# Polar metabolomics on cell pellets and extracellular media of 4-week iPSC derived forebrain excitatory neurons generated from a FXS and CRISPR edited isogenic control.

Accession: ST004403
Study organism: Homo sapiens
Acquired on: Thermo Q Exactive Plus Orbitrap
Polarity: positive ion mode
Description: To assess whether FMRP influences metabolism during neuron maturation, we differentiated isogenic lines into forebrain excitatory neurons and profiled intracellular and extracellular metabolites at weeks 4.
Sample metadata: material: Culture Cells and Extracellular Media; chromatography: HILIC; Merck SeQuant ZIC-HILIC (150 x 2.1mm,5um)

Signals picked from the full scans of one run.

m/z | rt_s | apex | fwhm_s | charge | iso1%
153.102 | 348 | 1.7e5 | 6 | - | -
142.123 | 348 | 1.5e5 | 10 | - | -
116.144 | 348 | 1.5e5 | 33 | - | -
142.086 | 348 | 1.5e5 | 33 | - | -
239.148 | 348 | 1.3e5 | 7 | - | -
149.082 | 348 | 1.3e5 | 45 | - | -
231.113 | 348 | 1.1e5 | 11 | - | -
465.179 | 348 | 1.1e5 | 9 | - | -
391.284 | 348 | 1.0e5 | 35 | - | -
124.059 | 348 | 1.0e5 | 36 | - | -
115.095 | 348 | 7.8e4 | 30 | - | -
166.108 | 348 | 6.9e4 | 10 | - | -
521.170 | 350 | 5.4e5 | 10 | 1 | 20
206.094 | 350 | 4.7e5 | 13 | - | -
164.092 | 350 | 3.4e5 | 11 | - | -
178.123 | 350 | 3.3e5 | 56 | - | -
426.206 | 350 | 3.1e5 | 7 | 1 | 28
189.068 | 350 | 2.6e5 | 13 | - | -
194.118 | 350 | 2.4e5 | 46 | - | -
160.076 | 350 | 2.3e5 | 9 | - | -
126.066 | 350 | 2.1e5 | 47 | - | -
115.054 | 350 | 2.0e5 | 10 | - | -
138.066 | 350 | 2.0e5 | 39 | - | -
125.108 | 350 | 2.0e5 | 45 | - | -
409.187 | 350 | 1.9e5 | 7 | - | -
206.139 | 350 | 1.8e5 | 39 | - | -
465.165 | 350 | 1.7e5 | 9 | - | -
99.092 | 350 | 1.6e5 | 37 | - | -
97.992 | 350 | 1.3e5 | 35 | - | -
153.057 | 350 | 1.3e5 | 6 | - | -
202.108 | 350 | 1.3e5 | 7 | - | -
116.127 | 350 | 9.6e4 | 32 | - | -
472.176 | 351 | 4.8e5 | 11 | - | -
168.077 | 351 | 2.9e5 | 40 | - | -
482.197 | 351 | 2.9e5 | 9 | - | -
149.023 | 351 | 2.9e5 | 57 | - | -
112.051 | 351 | 1.3e5 | 37 | - | -
371.167 | 351 | 1.1e5 | 7 | - | -
213.160 | 351 | 7.7e4 | 32 | - | -
543.151 | 353 | 2.6e5 | 9 | - | -
354.079 | 353 | 1.6e5 | 11 | - | -
75.056 | 353 | 1.1e5 | 32 | - | -
418.112 | 353 | 8.7e4 | 16 | - | -
162.112 | 353 | 8.7e4 | 19 | - | -
431.169 | 353 | 8.3e4 | 6 | - | -
172.097 | 353 | 8.0e4 | 32 | - | -
128.144 | 353 | 6.4e4 | 9 | - | -
210.197 | 354 | 2.6e5 | 52 | - | -
174.128 | 354 | 2.2e5 | 52 | - | -
243.053 | 354 | 2.0e5 | 9 | - | -
299.044 | 354 | 1.7e5 | 17 | - | -
509.142 | 354 | 1.6e5 | 10 | - | -
494.158 | 354 | 1.5e5 | 13 | - | -
228.232 | 354 | 1.4e5 | 42 | - | -
487.147 | 354 | 1.1e5 | 10 | - | -
134.118 | 354 | 1.0e5 | 27 | - | -
475.133 | 354 | 9.9e4 | 9 | - | -
194.022 | 354 | 8.8e4 | 13 | - | -
93.045 | 354 | 6.8e4 | 16 | - | -
261.121 | 354 | 6.3e4 | 26 | - | -
138.055 | 355 | 5.2e5 | 14 | - | -
110.072 | 355 | 4.7e5 | 32 | - | -
121.040 | 355 | 2.5e5 | 11 | - | -
183.092 | 355 | 2.3e5 | 26 | - | -
136.087 | 355 | 2.1e5 | 39 | - | -
118.123 | 355 | 9.2e4 | 29 | - | -
167.093 | 355 | 8.7e4 | 32 | - | -
124.112 | 355 | 7.3e4 | 27 | - | -
252.048 | 355 | 7.3e4 | 19 | - | -
115.050 | 355 | 7.0e4 | 27 | - | -
120.056 | 355 | 6.1e4 | 23 | - | -
125.091 | 355 | 5.4e4 | 22 | - | -
275.103 | 355 | 5.3e4 | 13 | - | -
268.104 | 355 | 4.6e4 | 25 | - | -
169.076 | 357 | 2.1e5 | 25 | - | -
193.134 | 357 | 1.1e5 | 37 | - | -
265.035 | 357 | 8.7e4 | 10 | - | -
87.056 | 357 | 8.7e4 | 37 | - | -
184.133 | 357 | 4.7e4 | 22 | - | -
417.377 | 357 | 4.6e4 | 19 | - | -
73.077 | 358 | 3.4e5 | 21 | - | -
284.072 | 358 | 1.1e5 | 13 | - | -
285.065 | 358 | 5.8e4 | 12 | - | -
402.137 | 358 | 3.6e4 | 9 | - | -
102.092 | 360 | 2.0e5 | 60 | - | -
289.053 | 360 | 9.1e4 | 12 | - | -
460.149 | 360 | 7.1e4 | 12 | - | -
251.054 | 360 | 7.0e4 | 25 | - | -
708.511 | 360 | 6.4e4 | 27 | - | -
165.077 | 360 | 4.4e4 | 20 | - | -
124.041 | 361 | 9.1e4 | 22 | - | -
180.045 | 361 | 7.7e4 | 25 | - | -
122.097 | 361 | 6.7e4 | 20 | - | -
215.158 | 361 | 4.8e4 | 12 | - | -
96.056 | 361 | 4.6e4 | 25 | - | -
355.025 | 361 | 4.4e4 | 7 | - | -
73.077 | 363 | 5.2e5 | 10 | - | -
95.061 | 363 | 5.2e5 | 24 | - | -
99.056 | 363 | 2.3e5 | 49 | - | -
129.066 | 363 | 1.0e5 | 35 | - | -
323.062 | 363 | 9.1e4 | 16 | - | -
237.087 | 363 | 6.2e4 | 13 | - | -
156.991 | 363 | 6.1e4 | 22 | - | -
271.043 | 363 | 4.8e4 | 7 | - | -
184.108 | 363 | 4.4e4 | 19 | - | -
153.066 | 363 | 4.4e4 | 20 | - | -
185.129 | 363 | 4.3e4 | 14 | - | -
215.077 | 363 | 4.2e4 | 13 | - | -
182.081 | 363 | 3.9e4 | 13 | - | -
122.072 | 364 | 3.3e5 | 44 | - | -
158.154 | 364 | 2.4e5 | 39 | - | -
117.103 | 364 | 1.6e5 | 46 | - | -
125.038 | 364 | 1.1e5 | 35 | - | -
176.066 | 364 | 1.0e5 | 25 | - | -
142.098 | 364 | 6.0e4 | 14 | - | -
195.088 | 364 | 3.3e4 | 13 | - | -
279.159 | 366 | 2.0e5 | 47 | - | -
116.107 | 366 | 1.6e5 | 35 | - | -
88.113 | 366 | 1.5e5 | 40 | - | -
152.082 | 366 | 1.3e5 | 43 | - | -
428.275 | 366 | 1.3e5 | 30 | - | -
146.154 | 366 | 6.4e4 | 23 | - | -
235.090 | 366 | 5.8e4 | 13 | - | -
167.118 | 366 | 5.5e4 | 10 | - | -
286.237 | 366 | 3.5e4 | 13 | - | -
216.058 | 367 | 7.3e4 | 19 | - | -
137.984 | 367 | 5.7e4 | 12 | - | -
181.108 | 367 | 4.5e4 | 16 | - | -
187.144 | 367 | 4.2e4 | 13 | - | -
393.297 | 367 | 3.7e4 | 16 | - | -
144.928 | 368 | 2.2e5 | 16 | - | -
405.200 | 368 | 6.0e4 | 16 | - | -
206.067 | 368 | 5.9e4 | 20 | - | -
120.973 | 368 | 5.8e4 | 10 | - | -
234.185 | 368 | 5.1e4 | 23 | - | -
110.097 | 368 | 4.3e4 | 9 | - | -
91.030 | 370 | 1.4e5 | 47 | - | -
84.045 | 370 | 1.3e5 | 40 | - | -
164.082 | 370 | 7.7e4 | 30 | - | -
168.946 | 370 | 7.4e4 | 10 | - | -
186.944 | 370 | 7.1e4 | 12 | - | -
234.918 | 370 | 6.0e4 | 12 | - | -
122.007 | 370 | 5.9e4 | 14 | - | -
99.067 | 370 | 4.9e4 | 14 | - | -
211.200 | 370 | 3.9e4 | 10 | - | -
228.171 | 370 | 3.8e4 | 12 | - | -
89.108 | 371 | 2.4e5 | 39 | - | -
146.980 | 371 | 2.2e5 | 47 | - | -
212.033 | 371 | 7.3e4 | 17 | - | -
166.975 | 371 | 5.3e4 | 13 | - | -
154.990 | 371 | 5.0e4 | 14 | - | -
536.165 | 371 | 4.7e4 | 22 | - | -
183.161 | 371 | 4.3e4 | 17 | - | -
152.057 | 371 | 4.3e4 | 13 | - | -
115.087 | 373 | 5.6e5 | 32 | - | -
73.077 | 373 | 5.5e5 | 20 | - | -
284.197 | 373 | 1.3e5 | 10 | - | -
227.086 | 373 | 1.2e5 | 12 | - | -
112.076 | 373 | 1.0e5 | 36 | - | -
149.060 | 373 | 8.0e4 | 30 | - | -
108.069 | 373 | 5.1e4 | 14 | - | -
200.128 | 373 | 5.0e4 | 16 | - | -
236.149 | 373 | 4.4e4 | 10 | - | -
112.040 | 373 | 4.3e4 | 14 | - | -
185.071 | 373 | 4.2e4 | 10 | - | -
180.113 | 373 | 3.9e4 | 9 | - | -
231.134 | 373 | 3.6e4 | 13 | - | -
436.342 | 374 | 5.5e4 | 22 | - | -
132.077 | 374 | 5.4e4 | 26 | - | -
267.174 | 376 | 4.2e5 | 13 | - | -
207.107 | 376 | 1.8e5 | 37 | - | -
221.075 | 376 | 1.3e5 | 9 | - | -
126.075 | 376 | 5.7e4 | 16 | - | -
94.046 | 376 | 4.2e4 | 12 | - | -
110.072 | 377 | 4.5e5 | 21 | - | -
202.043 | 377 | 2.4e5 | 14 | - | -
122.081 | 377 | 2.0e5 | 40 | - | -
203.077 | 377 | 1.5e5 | 14 | - | -
198.124 | 377 | 1.4e5 | 27 | - | -
163.075 | 377 | 1.3e5 | 36 | - | -
185.165 | 377 | 1.2e5 | 29 | - | -
110.060 | 377 | 9.5e4 | 42 | - | -
245.101 | 377 | 9.0e4 | 27 | - | -
365.207 | 377 | 5.6e4 | 12 | - | -
237.052 | 377 | 5.1e4 | 6 | - | -
119.084 | 379 | 5.6e5 | 6 | - | -
112.087 | 379 | 5.2e5 | 56 | - | -
107.061 | 379 | 4.4e5 | 22 | - | -
141.139 | 379 | 4.3e5 | 54 | - | -
113.071 | 379 | 3.8e5 | 47 | - | -
85.077 | 379 | 2.0e5 | 40 | - | -
137.082 | 379 | 1.7e5 | 46 | - | -
280.169 | 379 | 1.6e5 | 14 | - | -
154.134 | 379 | 1.2e5 | 35 | - | -
156.138 | 379 | 1.1e5 | 12 | - | -
186.124 | 379 | 1.0e5 | 37 | - | -
179.093 | 379 | 9.8e4 | 37 | - | -
134.071 | 379 | 9.0e4 | 10 | - | -
383.217 | 379 | 6.3e4 | 26 | - | -
188.129 | 379 | 5.4e4 | 12 | - | -
